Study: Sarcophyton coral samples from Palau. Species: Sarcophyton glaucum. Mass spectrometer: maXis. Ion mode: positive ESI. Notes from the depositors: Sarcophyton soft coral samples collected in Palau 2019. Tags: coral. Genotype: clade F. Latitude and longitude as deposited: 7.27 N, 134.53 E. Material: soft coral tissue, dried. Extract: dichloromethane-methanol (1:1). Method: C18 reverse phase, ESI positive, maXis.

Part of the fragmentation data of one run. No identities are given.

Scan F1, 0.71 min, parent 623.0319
strong (>30%): 477.9851 540.0034 623.0315
medium (5-30%): 289.9302 331.9432 351.9510 393.9621 413.9698 415.9652 455.9823 457.9762 475.9890 541.0065 558.0153
weak (<5%): 269.9210 290.9136 291.9258 353.9459 395.9611

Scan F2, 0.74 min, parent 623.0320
strong (>30%): 477.9845 540.0034 623.0313
medium (5-30%): 331.9431 351.9503 393.9633 413.9701 415.9660 455.9819 475.9885 541.0063 558.0151
weak (<5%): 289.9311 329.9475 333.9380 395.9584 457.9795 478.9826

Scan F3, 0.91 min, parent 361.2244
strong (>30%): 361.2262
medium (5-30%): 135.0545 143.0581 359.1716 359.2088
weak (<5%): 95.0192 95.0537 99.0113 119.0574 131.0566 137.0699 145.0778 147.0896 160.9001 161.1108 175.1341 185.1119 195.0874 201.1427 202.1119 213.1089 273.0477

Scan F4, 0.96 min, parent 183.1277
strong (>30%): 72.0449
medium (5-30%): 73.0492 84.9252 96.9064 97.9348 97.9596 113.9344 153.0465
weak (<5%): 82.9468 118.9087 121.0094 122.9224 122.9853 154.0553 175.9730 176.9575

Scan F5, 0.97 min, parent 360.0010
strong (>30%): 161.1105 169.0788 171.0941 189.0797 205.1085 215.0891 215.1272 241.1756 253.1788 257.0992 271.1539 281.1717 317.2074 341.3592 357.1914 357.2310 358.1575 358.2039 358.2501
medium (5-30%): 133.0771 208.9594 313.3855

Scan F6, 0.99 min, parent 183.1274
strong (>30%): 72.0453
medium (5-30%): 84.9262 97.9375 113.9342 118.9150 140.9331 158.9444 176.9579
weak (<5%): 72.9029 73.0495 88.8999 97.9583 100.9041 109.0721 164.0479 174.9627

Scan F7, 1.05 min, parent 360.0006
strong (>30%): 90.9431 110.0675 131.0571 133.0763 145.0786 159.0583 159.0963 161.0728 175.0897 176.0579 206.9092 211.1337 286.1401 356.9141 357.1965 357.2308 358.1554 358.2021 358.2394

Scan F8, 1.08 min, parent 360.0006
strong (>30%): 121.0708 131.0626 133.0732 135.0900 145.0741 157.0784 159.0911 161.0701 169.0777 191.1285 205.1006 341.2038 357.1923 358.1976
medium (5-30%): 197.1141 213.1122 274.9614 285.9736 323.1843 338.8972

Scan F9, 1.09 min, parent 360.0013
strong (>30%): 107.0556 119.0572 149.0714 157.0747 188.8969 193.1018 239.1621 297.9727 320.8860 323.1872 357.1940 358.2019 358.2567
medium (5-30%): 135.0525 145.0736 161.0694 220.0950 229.1773

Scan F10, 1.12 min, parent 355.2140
strong (>30%): 355.2140
medium (5-30%): 105.0390 145.0775 165.0617 171.0938 213.0253
weak (<5%): 111.0509 157.0746

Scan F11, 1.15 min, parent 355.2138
strong (>30%): 355.2156
medium (5-30%): 79.0189 90.9433 109.0359 117.0437 148.9864 149.0724 155.0103 157.0766 170.0868 185.1115 188.8985 215.0381 317.1380 353.1632
weak (<5%): 151.0517 240.1300 343.1843

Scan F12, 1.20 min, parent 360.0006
strong (>30%): 91.0236 93.0377 95.0549 107.0576 147.0909 163.0888 171.0958 182.9584 183.0967 185.1111 197.1156 213.1464 215.1259 243.0774 270.1833 320.1738 341.1680 355.9404 357.1929 358.2003

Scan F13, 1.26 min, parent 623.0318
strong (>30%): 477.9849 540.0040 623.0317
medium (5-30%): 289.9293 331.9425 351.9506 393.9625 413.9694 415.9663 455.9826 457.9804 475.9912 541.0073 558.0146
weak (<5%): 290.9156 291.9257 333.9388 353.9454 395.9599 478.9826

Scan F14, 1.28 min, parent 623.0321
strong (>30%): 477.9846 540.0037 558.0154 623.0316
medium (5-30%): 289.9295 331.9431 351.9503 393.9622 413.9697 415.9684 455.9822 457.9785 475.9898 541.0062
weak (<5%): 269.9213 290.9143 329.9458 353.9474 395.9581 478.9807

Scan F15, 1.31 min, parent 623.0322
strong (>30%): 477.9852 540.0042 623.0319
medium (5-30%): 289.9300 331.9438 351.9496 393.9638 413.9702 415.9666 455.9838 457.9769 475.9897 541.0075 558.0155
weak (<5%): 269.9224 287.9351 291.9257 353.9454

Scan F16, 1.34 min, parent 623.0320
strong (>30%): 477.9848 540.0035 623.0322
medium (5-30%): 289.9304 331.9430 351.9502 393.9629 413.9706 415.9643 455.9824 457.9787 475.9880 541.0070 558.0156
weak (<5%): 353.9456 559.0182

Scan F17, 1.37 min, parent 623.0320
strong (>30%): 477.9842 540.0032 623.0310
medium (5-30%): 289.9297 331.9426 351.9503 393.9624 413.9696 415.9669 455.9819 475.9897 541.0052 558.0143
weak (<5%): 457.9781 478.9837 559.0162

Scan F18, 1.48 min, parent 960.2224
strong (>30%): 339.1806 341.1973 644.0112
medium (5-30%): 325.2029 340.1842 342.2032 343.2122 357.1953 645.0123
weak (<5%): 339.2732 715.9702 814.9968

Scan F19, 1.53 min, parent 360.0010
strong (>30%): 99.0140 119.0550 135.0530 143.0595 145.0756 157.0772 159.0910 241.1467 357.1562 357.1918 358.1953
medium (5-30%): 95.0528 150.0753 171.0935 183.0924 185.0732 193.0671 199.0931 283.1943 341.1684 341.1929 342.2003

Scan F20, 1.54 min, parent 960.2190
strong (>30%): 339.1822 341.1969 644.0107
medium (5-30%): 325.2076 340.1861 342.1986 343.2176 344.2201 357.1925 645.0125
weak (<5%): 337.1671

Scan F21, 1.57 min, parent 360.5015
strong (>30%): 105.0381 119.0561 145.0779 157.0755 187.1255 188.8992 241.1425 316.8970 358.1983
medium (5-30%): 95.0532 158.0810 185.1088 197.1127 199.1254 215.0389 239.1243 283.1931 302.8639 315.1803 343.1736

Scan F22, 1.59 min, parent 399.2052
strong (>30%): 399.2065
medium (5-30%): 115.9307 133.9434 170.9041 339.1855 360.1996 363.1938 393.9626
weak (<5%): 113.9383 148.9900 175.0560 199.1265 247.9145 249.9737 287.9607 333.9447 339.1031 341.1962 353.9534 357.1894 373.9575 397.1900

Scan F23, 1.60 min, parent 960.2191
strong (>30%): 339.1813 341.1979 644.0137
medium (5-30%): 325.2007 340.1833 342.1994 343.2095 357.1930 622.0309 645.0165
weak (<5%): 359.2050 374.1942 646.0160 690.2796

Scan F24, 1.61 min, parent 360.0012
strong (>30%): 107.0544 343.1781 357.1944 358.1935
medium (5-30%): 109.0703 120.0639 133.0747 145.0742 150.0349 161.0689 161.1086 206.9083 207.0898 211.8523 225.0019 227.1640 269.0747 300.1793 319.1759 327.1712 344.2513

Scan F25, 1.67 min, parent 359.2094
strong (>30%): 357.1913 359.2097
medium (5-30%): 131.0603 223.0791 282.9206 339.1835 340.1860 343.1782 356.9124
weak (<5%): 90.9430 91.0203 105.0362 143.0590 159.0961 171.0925 180.0769 208.1017 341.1951

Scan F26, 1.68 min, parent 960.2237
strong (>30%): 339.1832 341.1983 644.0093
medium (5-30%): 325.2033 340.1857 342.1982 343.2106 357.1926 645.0151
weak (<5%): 326.2076 344.2056 358.1978 622.0129 702.3715

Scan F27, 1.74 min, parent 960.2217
strong (>30%): 339.1823 341.1973 644.0125
medium (5-30%): 325.2045 340.1855 342.2074 343.2103 357.1894 645.0180
weak (<5%): 337.1689 622.0233

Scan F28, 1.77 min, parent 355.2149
strong (>30%): 355.2136
medium (5-30%): 94.0433 205.0308 339.1759 353.1630 353.1963
weak (<5%): 133.0717

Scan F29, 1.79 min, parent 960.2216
strong (>30%): 339.1819 341.1982 644.0098
medium (5-30%): 325.1971 340.1875 342.2078 343.2144 357.1953 358.1735 371.1850 622.0308 645.0056 646.0153
weak (<5%): 216.8986 337.1679 355.2180 502.8593

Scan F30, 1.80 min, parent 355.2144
strong (>30%): 355.2138
medium (5-30%): 105.0384 119.0561 123.0547 145.0775 157.0801 201.0730 353.1609
weak (<5%): 91.0200 141.0438 147.0901 156.0667 297.1507 334.1670 339.1836

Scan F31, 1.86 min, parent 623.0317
strong (>30%): 477.9851 540.0038 623.0317
medium (5-30%): 289.9290 331.9430 351.9492 393.9637 413.9706 415.9668 455.9821 457.9789 475.9891 541.0059 558.0153
weak (<5%): 353.9468 373.9555 395.9585

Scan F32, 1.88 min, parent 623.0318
strong (>30%): 477.9855 540.0035 623.0316
medium (5-30%): 331.9425 351.9503 393.9626 413.9700 415.9664 455.9823 457.9782 475.9897 541.0070 558.0150
weak (<5%): 269.9224 289.9289 290.9141 353.9462 373.9550 478.9817

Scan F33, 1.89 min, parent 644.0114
strong (>30%): 325.2023 327.2186 341.1964 602.0211 644.0110
medium (5-30%): 226.9342 323.1822 326.2056 328.2215 329.1256 329.1707 329.1976 331.1570 339.1845 340.1860 342.2038 343.2122 355.2138 622.0273
weak (<5%): 309.1495 533.2250 536.9635

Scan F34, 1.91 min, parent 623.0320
strong (>30%): 477.9845 540.0042 623.0315
medium (5-30%): 289.9299 331.9423 351.9497 353.9455 393.9628 413.9695 415.9662 455.9819 457.9767 475.9892 541.0064 558.0142
weak (<5%): 269.9228 290.9154 291.9254 333.9384 373.9565 395.9587 478.9825

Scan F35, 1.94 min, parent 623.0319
strong (>30%): 477.9852 540.0035 623.0319
medium (5-30%): 289.9301 331.9432 351.9511 393.9632 413.9711 415.9660 455.9822 457.9795 475.9889 541.0063 558.0154
weak (<5%): 269.9230 287.9343 290.9136 329.9474 353.9456 395.9574

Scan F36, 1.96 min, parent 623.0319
strong (>30%): 477.9848 540.0043 623.0319
medium (5-30%): 289.9308 331.9436 351.9503 393.9630 413.9696 415.9659 455.9837 475.9897 541.0074 558.0153
weak (<5%): 269.9217 291.9271 353.9450 373.9558 457.9746

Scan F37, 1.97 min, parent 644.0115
strong (>30%): 325.2028 327.2152 341.1985 644.0084
medium (5-30%): 304.8957 323.1876 326.2046 328.2220 329.1872 339.1818 341.1685 341.2375 342.2010 343.2164 345.1952 357.1982 359.2094 455.9826 582.0141 602.0222 622.0242 637.9764

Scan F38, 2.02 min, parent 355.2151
strong (>30%): 355.2142
medium (5-30%): 91.0214 95.0538 119.0590 137.0709 147.0530 156.9904 158.9081 173.1089 254.9801 257.1763 295.1961

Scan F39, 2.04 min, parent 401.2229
strong (>30%): 341.1966 401.2225
medium (5-30%): 115.9311 133.9447 135.0538 149.0313 157.9426 188.9055 197.1115 206.9088 229.9052 241.0649 257.0929 339.1805 341.1595 342.1982 343.2113 359.1794 399.1976

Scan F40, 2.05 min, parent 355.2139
strong (>30%): 355.2131
medium (5-30%): 84.9279 119.0551 139.0898 147.0528 161.0693 174.8780 299.1521 327.1900 353.1812
weak (<5%): 159.0931

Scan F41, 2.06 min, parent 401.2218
strong (>30%): 401.2236
medium (5-30%): 115.9304 133.9426 145.0761 157.0779 162.8939 202.0413 341.1545 341.1967 342.1977 355.1489 369.1537 399.2024
weak (<5%): 155.0081 171.0925 199.1689 259.0756 270.1873 311.1825 313.9315 339.1902 357.1442

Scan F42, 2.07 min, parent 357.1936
strong (>30%): 355.2145 357.1940
medium (5-30%): 105.0397 121.0732 355.1761
weak (<5%): 145.0739 159.0921 206.9086 213.9406 253.1738 287.6935

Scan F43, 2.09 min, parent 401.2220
strong (>30%): 401.2231
medium (5-30%): 115.9288 116.9326 133.9435 135.0898 145.0743 188.0271 198.1610 202.0391 208.9536 229.0527 232.9130 262.9018 266.9309 285.0951 311.1522 325.0941 339.1802 341.1986 342.1973 373.1624 399.2017

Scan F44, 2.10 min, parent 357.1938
strong (>30%): 355.2128 357.1938
medium (5-30%): 355.1807
weak (<5%): 93.0389 122.0784 143.0610 171.0166 183.0086 188.8930 199.0878 228.1427 259.0628 299.1969 340.1880 355.2691

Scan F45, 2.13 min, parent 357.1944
strong (>30%): 355.2144 357.1933
medium (5-30%): 119.0571 355.1748
weak (<5%): 67.0168 84.9271 90.9447 111.0493 133.0768 143.0591 147.0545 151.0924 159.0896 174.1118 198.9514 216.9063 220.9140 257.0227 339.1765

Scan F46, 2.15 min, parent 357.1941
strong (>30%): 355.2184 357.1949
medium (5-30%): 147.0550 157.0783 161.0709 188.8975 199.0913 225.1074 339.1869 355.1789
weak (<5%): 123.0929

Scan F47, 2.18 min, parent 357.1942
strong (>30%): 355.2129 357.1953
medium (5-30%): 133.0740 145.0811 147.0559 155.0618 167.0658 173.0744 175.0867 183.0966 215.0767 285.0606 297.1342 339.1785 355.1681
weak (<5%): 121.0385

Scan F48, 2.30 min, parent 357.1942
strong (>30%): 355.1809 355.2163 357.1935
medium (5-30%): 83.0145 109.0340 124.9608 147.0906 192.0974 197.1114 206.9088 215.1246 271.9127 339.1830

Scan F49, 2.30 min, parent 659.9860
strong (>30%): 341.1978 359.2093
medium (5-30%): 325.2037 327.2147 339.1812 340.1879 341.1599 342.2014 343.1785 343.2096 344.2177 355.1784 355.2108 357.1960 360.2139 361.2172 602.0189
weak (<5%): 327.1798 328.2260 345.1593 345.2273 358.1984

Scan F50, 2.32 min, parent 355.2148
strong (>30%): 355.2155
medium (5-30%): 95.0514 109.0683 133.0736 137.0338 145.0768 160.0950 173.1102 191.0836 232.9104 241.1411 286.9615

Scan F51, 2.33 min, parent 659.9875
strong (>30%): 359.2092
medium (5-30%): 339.1814 341.1985 343.2165 355.2193 357.1938 360.2139
weak (<5%): 325.2029 327.2188 340.1876 342.1965 343.1803 345.1605 355.1798 356.1812 356.2166 358.1988 361.2137 602.0183

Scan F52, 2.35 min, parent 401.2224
strong (>30%): 401.2237
medium (5-30%): 115.9291 116.9336 159.0912 339.1852 341.2011 359.2094 399.2113
weak (<5%): 91.0222 117.9312 125.0697 133.9445 145.0748 157.0768 161.1106 257.0622 288.0425 307.1110 342.1967 357.1913

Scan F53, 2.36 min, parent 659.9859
strong (>30%): 341.1983 343.2146 357.1949 359.2097
medium (5-30%): 325.2027 327.2153 328.2270 339.1858 340.1824 342.1999 345.1580 355.1827 355.2103 356.2188 358.1961 360.2148 361.2273
weak (<5%): 281.1279 323.1841 356.1825 602.0183 622.0310

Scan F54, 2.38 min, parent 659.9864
strong (>30%): 341.1996 343.2134 357.1932 359.2101
medium (5-30%): 323.1864 325.2039 327.2150 328.2191 331.1844 339.1893 341.1549 342.2010 343.1751 355.1738 355.2145 356.2189 357.1549 358.1973 360.2135 361.2325 375.2023 602.0374

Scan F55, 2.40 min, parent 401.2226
strong (>30%): 115.9301 341.1996 401.2229
medium (5-30%): 114.9945 115.0263 133.9417 135.0521 149.0707 159.0936 169.0784 188.9037 221.0410 247.9212 257.0616 310.9020 310.9404 339.1837 342.1986 343.1841 391.1596 393.9654 399.2032

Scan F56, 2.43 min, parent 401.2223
strong (>30%): 341.2014 401.2207
medium (5-30%): 74.8968 105.0388 107.0531 115.9323 128.0332 131.9481 133.0754 133.9437 201.0618 246.9037 257.0644 267.1276 271.9192 282.0717 288.9703 291.0701 331.9423 342.1946 399.1701 399.2098

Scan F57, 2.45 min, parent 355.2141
strong (>30%): 355.2156
medium (5-30%): 105.0394 121.0371 141.0437 163.0296 165.1410 170.0843 185.1128 204.9047 253.0725 268.9648 339.1817

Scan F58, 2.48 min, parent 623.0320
strong (>30%): 477.9859 540.0039 623.0319
medium (5-30%): 289.9292 331.9428 351.9512 393.9627 413.9709 415.9655 455.9818 475.9899 541.0056 558.0154
weak (<5%): 269.9224 291.9253 373.9570 457.9804

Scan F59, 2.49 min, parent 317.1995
strong (>30%): 91.0212 105.0393 107.0555 119.0566 131.0585 133.0741 135.0547 143.0592 145.0746 147.0895 157.0759 159.0935 161.0724 161.1081 169.0779 171.0941 173.1106 175.0892 183.0947 197.1125 211.1289 215.1238

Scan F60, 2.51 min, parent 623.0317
strong (>30%): 477.9849 540.0037 623.0317
medium (5-30%): 289.9304 331.9431 351.9496 393.9629 413.9703 415.9650 455.9814 457.9771 475.9893 541.0065 558.0143
weak (<5%): 125.9635 269.9216 290.9149 291.9246 329.9478 333.9388 353.9471

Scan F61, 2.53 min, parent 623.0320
strong (>30%): 540.0037 623.0319
medium (5-30%): 331.9436 351.9504 353.9453 393.9641 413.9697 415.9659 455.9825 475.9897 477.9861 541.0057 558.0156
weak (<5%): 269.9229 289.9294 333.9394 457.9756

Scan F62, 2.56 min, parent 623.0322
strong (>30%): 477.9846 540.0037 623.0322
medium (5-30%): 289.9300 331.9438 351.9516 393.9636 413.9699 415.9659 455.9826 457.9783 475.9895 478.9818 541.0057 558.0154
weak (<5%): 269.9227 290.9132 291.9253 329.9452 353.9488 373.9567

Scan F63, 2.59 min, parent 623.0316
strong (>30%): 477.9847 540.0034 623.0318
medium (5-30%): 289.9291 331.9424 351.9507 393.9624 413.9688 415.9659 455.9818 475.9891 541.0067 558.0148
weak (<5%): 290.9133 333.9388 353.9458 457.9778
